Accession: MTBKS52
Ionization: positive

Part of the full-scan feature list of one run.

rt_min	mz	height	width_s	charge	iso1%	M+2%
10.56	138.989	4.1e0	4	-	-	-
10.57	100.014	1.0e1	8	-	-	-
10.57	102.093	5.1e0	5	-	-	-
10.57	478.300	5.1e0	4	-	-	-
10.57	417.253	2.0e0	3	-	-	-
10.59	156.992	1.1e1	5	-	-	-
10.59	112.959	9.9e0	3	-	-	-
10.59	110.519	9.1e0	4	-	-	-
10.59	110.971	3.0e0	4	-	-	-
10.60	115.966	1.5e1	4	-	-	-
10.60	368.298	3.0e0	4	-	-	-
10.61	494.342	3.0e0	3	-	-	-
10.61	116.975	3.0e0	6	-	-	-
10.62	169.983	1.4e1	8	-	-	-
10.62	286.623	7.1e0	5	-	-	-
10.63	102.133	4.8e0	5	-	-	-
10.64	241.889	2.0e1	3	-	-	-
10.64	367.151	1.0e1	5	-	-	-
10.65	109.022	6.1e0	6	-	-	-
10.66	111.522	3.1e1	10	-	-	-
10.66	143.962	2.4e1	3	-	-	-
10.66	477.286	1.2e1	4	-	-	-
10.66	147.973	8.1e0	5	-	-	-
10.66	153.131	3.0e0	4	-	-	-
10.67	187.955	6.1e0	5	-	-	-
10.67	185.989	5.1e0	4	-	-	-
10.67	494.318	2.0e0	4	-	-	-
10.68	113.017	1.3e1	13	-	-	-
10.68	153.972	5.6e0	5	-	-	-
10.68	522.279	3.0e0	5	-	-	-
10.69	112.951	5.1e0	4	-	-	-
10.69	701.356	4.1e0	3	-	-	-
10.70	158.002	1.3e1	8	-	-	-
10.70	102.031	7.1e0	4	-	-	-
10.70	117.935	7.1e0	3	-	-	-
10.70	101.009	6.1e0	4	-	-	-
10.71	779.273	3.0e0	5	-	-	-
10.72	115.968	2.4e1	6	-	-	-
10.72	112.519	1.5e1	8	-	-	-
10.72	256.924	6.1e0	4	-	-	-
10.73	139.987	3.4e1	9	-	-	-
10.74	111.983	2.1e1	8	-	-	-
10.76	493.275	3.0e0	4	-	-	-
10.76	101.509	9.1e0	7	-	-	-
10.77	101.074	9.1e0	5	-	-	-
10.77	335.254	8.8e0	5	-	-	-
10.77	126.962	6.1e0	4	-	-	-
10.77	259.897	3.0e0	5	-	-	-
10.81	102.022	5.1e0	8	-	-	-
10.82	100.010	1.0e1	6	-	-	-
10.84	113.014	1.7e1	4	-	-	-
10.84	101.011	7.1e0	5	-	-	-
10.84	147.969	4.1e0	4	-	-	-
10.86	243.884	1.2e1	4	-	-	-
10.86	130.006	9.1e0	7	-	-	-
10.87	282.914	4.1e0	8	-	-	-
10.87	100.017	8.1e0	6	-	-	-
10.88	140.997	2.1e1	6	-	-	-
10.89	519.329	2.9e1	3	-	-	-
10.89	143.961	2.0e1	5	-	-	-
10.89	114.975	1.1e1	7	-	-	-
10.89	165.988	8.1e0	4	-	-	-
10.89	101.071	7.8e0	3	-	-	-
10.90	241.884	2.8e1	5	-	-	-
10.90	145.957	1.8e1	4	-	-	-
10.90	278.227	1.1e1	7	-	-	-
10.90	144.980	7.4e0	4	-	-	-
10.90	260.882	6.1e0	3	-	-	-
10.90	149.015	3.0e0	3	-	-	-
10.91	111.520	2.4e1	28	-	-	-
10.92	102.097	6.1e0	5	-	-	-
10.93	101.515	4.1e0	5	-	-	-
10.93	213.892	4.1e0	3	-	-	-
10.94	114.016	4.1e0	5	-	-	-
10.94	167.989	3.0e0	4	-	-	-
10.96	278.225	1.1e1	5	-	-	-
10.96	506.251	5.1e0	4	-	-	-
10.96	163.992	4.1e0	4	-	-	-
10.98	259.205	4.1e0	6	-	-	-
10.98	114.969	1.1e1	4	-	-	-
10.99	143.964	3.2e1	3	-	-	-
11.00	101.075	1.0e1	7	-	-	-
11.01	100.018	6.2e0	4	-	-	-
11.01	131.973	3.0e0	5	-	-	-
11.03	100.014	8.1e0	4	-	-	-
11.04	101.008	6.1e0	7	-	-	-
11.04	143.033	4.1e0	4	-	-	-
11.04	109.978	3.0e0	3	-	-	-
11.04	111.985	1.3e1	4	-	-	-
11.06	139.465	2.0e0	5	-	-	-
11.07	114.978	6.1e0	4	-	-	-
11.07	109.020	4.1e0	5	-	-	-
11.07	1358.220	2.0e0	4	-	-	-
11.08	130.966	3.1e1	6	-	-	-
11.08	241.889	2.4e1	4	-	-	-
11.08	102.125	4.1e0	5	-	-	-
11.09	143.959	2.4e1	3	-	-	-
11.09	142.988	9.9e0	8	-	-	-
11.09	182.975	1.8e1	5	-	-	-
11.09	158.008	1.2e1	9	-	-	-
11.09	126.966	4.1e0	3	-	-	-
11.09	295.891	4.1e0	4	-	-	-
11.10	158.003	1.5e1	5	-	-	-
11.10	470.231	3.0e0	2	-	-	-
11.11	479.304	2.6e1	8	-	-	-
11.11	559.168	4.1e0	4	-	-	-
11.11	125.979	4.1e0	6	-	-	-
11.11	195.998	3.0e0	5	-	-	-
11.12	113.018	1.4e1	7	-	-	-
11.12	112.976	7.1e0	5	-	-	-
11.12	179.991	3.0e0	5	-	-	-
11.13	117.964	1.0e1	4	-	-	-
11.13	633.195	7.3e0	7	-	-	-
11.14	112.962	1.4e1	8	-	-	-
11.14	159.971	1.2e1	4	-	-	-
11.14	412.775	2.0e0	4	-	-	-
11.15	100.954	4.1e0	2	-	-	-
11.15	579.283	3.4e1	4	-	-	-
11.15	505.246	1.5e1	7	-	-	-
11.15	169.985	1.4e1	6	-	-	-
11.15	278.221	1.0e1	3	-	-	-
11.15	469.223	5.1e0	4	-	-	-
11.17	130.970	3.2e1	19	-	-	-
11.17	167.031	2.0e0	4	-	-	-
11.18	241.885	2.8e1	5	-	-	-
11.19	229.144	2.0e0	4	-	-	-
11.19	341.795	2.0e0	3	-	-	-
11.20	140.998	2.0e1	8	-	-	-
11.20	114.969	6.0e0	6	-	-	-
11.20	101.508	4.1e0	4	-	-	-
11.20	153.009	2.0e0	5	-	-	-
11.20	102.020	5.1e0	3	-	-	-
11.21	117.963	1.2e1	3	-	-	-
11.21	537.315	9.1e0	4	-	-	-
11.21	185.990	5.1e0	3	-	-	-
11.21	113.518	2.0e0	8	-	-	-
11.24	153.978	6.5e0	6	-	-	-
11.24	101.012	5.1e0	5	-	-	-
11.24	109.522	4.1e0	5	-	-	-
11.25	184.986	3.2e1	9	-	-	-
11.25	137.963	4.1e0	4	-	-	-
11.26	112.520	2.1e1	5	-	-	-
11.26	303.884	8.1e0	5	-	-	-
11.27	154.994	2.0e1	4	-	-	-
11.27	102.012	4.1e0	2	-	-	-
11.27	338.272	3.0e0	5	-	-	-
11.28	241.889	3.5e1	7	-	-	-
11.28	633.202	6.1e0	6	-	-	-
11.28	101.503	4.1e0	6	-	-	-
11.29	488.258	1.5e1	9	-	-	-
11.29	470.252	6.4e0	5	-	-	-
11.29	110.517	6.1e0	3	-	-	-
11.29	167.987	3.0e0	3	-	-	-
11.30	334.243	1.3e1	6	-	-	-
11.30	1009.484	3.0e0	4	-	-	-
11.30	358.816	2.0e0	3	-	-	-
11.31	443.186	4.1e0	5	-	-	-
11.31	637.207	3.0e0	5	-	-	-
11.31	128.956	3.3e1	5	-	-	-
11.31	527.229	1.0e1	5	-	-	-
11.31	213.892	6.1e0	4	-	-	-
11.31	195.997	4.1e0	4	-	-	-
11.31	114.021	4.1e0	5	-	-	-
11.31	113.518	2.0e0	8	-	-	-
11.32	111.984	1.8e1	4	-	-	-
11.33	488.243	1.8e1	6	-	-	-
11.33	505.267	1.4e1	5	-	-	-
11.33	566.221	3.0e0	5	-	-	-
11.34	579.288	2.4e1	8	-	-	-
11.34	112.517	1.5e1	7	-	-	-
11.34	158.006	1.1e1	10	-	-	-
11.34	171.993	6.1e0	5	-	-	-
11.35	113.015	2.2e1	17	-	-	-
11.35	632.215	8.1e0	4	-	-	-
11.36	156.997	6.2e0	3	-	-	-
11.36	199.988	4.1e0	3	-	-	-
11.36	110.972	3.0e0	2	-	-	-
11.37	140.997	2.1e1	8	-	-	-
11.37	112.956	1.0e1	5	-	-	-
11.37	282.231	3.0e0	6	-	-	-
11.37	391.279	3.0e0	5	-	-	-
11.37	184.987	2.7e1	5	-	-	-
11.37	469.241	2.0e1	3	-	-	-
11.37	102.032	7.1e0	7	-	-	-
11.38	110.519	7.1e0	4	-	-	-
11.38	558.169	7.1e0	5	-	-	-
11.38	101.013	6.1e0	3	-	-	-
11.39	115.969	2.2e1	5	-	-	-
11.39	159.964	1.0e1	7	-	-	-
11.40	128.952	2.7e1	3	-	-	-
11.40	111.521	2.7e1	19	-	-	-
11.40	412.217	1.3e1	7	-	-	-
11.40	282.223	3.0e0	4	-	-	-
11.40	124.960	3.0e0	4	-	-	-
11.41	184.984	2.9e1	3	-	-	-
11.41	353.269	2.1e1	8	-	-	-
11.41	145.955	1.6e1	7	-	-	-
11.41	581.273	7.1e0	5	-	-	-
11.41	184.075	5.1e0	5	-	-	-
11.41	161.978	3.0e0	4	-	-	-
